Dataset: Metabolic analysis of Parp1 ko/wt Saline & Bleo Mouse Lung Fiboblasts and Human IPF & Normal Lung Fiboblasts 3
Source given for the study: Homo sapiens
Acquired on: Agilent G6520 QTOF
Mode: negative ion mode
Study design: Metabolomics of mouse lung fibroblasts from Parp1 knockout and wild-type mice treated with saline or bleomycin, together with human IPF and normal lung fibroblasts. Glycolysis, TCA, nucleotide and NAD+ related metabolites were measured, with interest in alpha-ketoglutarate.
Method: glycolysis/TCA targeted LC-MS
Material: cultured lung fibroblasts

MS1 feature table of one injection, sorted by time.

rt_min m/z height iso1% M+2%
19.49 130.087 6.1e2 - -
19.50 411.073 7.0e2 - -
19.52 143.106 9.2e2 - -
19.52 133.011 8.2e2 - -
19.52 856.980 7.2e2 - -
19.52 635.353 7.0e2 - -
19.52 503.271 6.9e2 - -
19.54 489.276 8.6e2 - -
19.54 470.254 8.1e2 - -
19.54 196.902 6.7e2 - -
19.55 192.957 6.5e2 - -
19.57 233.923 9.7e2 - -
19.57 488.285 6.0e2 - -
19.57 909.053 5.4e2 - -
19.59 281.245 5.4e2 - -
19.59 259.921 5.4e2 - -
19.59 162.838 5.1e2 - -
19.60 197.806 8.1e2 - -
19.60 208.073 7.8e2 - -
19.60 234.921 7.6e2 - -
19.60 287.910 5.8e2 - -
19.62 115.075 1.0e3 - -
19.62 284.266 1.0e3 - -
19.62 503.277 6.5e2 - -
19.62 129.089 6.3e2 - -
19.62 325.016 5.0e2 - -
19.65 292.892 7.1e2 - -
19.65 272.884 6.5e2 - -
19.67 489.284 6.3e2 - -
19.67 364.886 5.9e2 - -
19.67 515.281 5.3e2 - -
19.67 253.215 4.9e2 - -
19.69 160.840 6.4e2 - -
19.70 501.263 5.9e2 - -
19.70 209.066 5.1e2 - -
19.70 287.907 4.9e2 - -
19.72 209.932 1.0e3 - -
19.72 255.822 8.0e2 - -
19.72 241.218 7.8e2 - -
19.74 285.101 1.0e3 - -
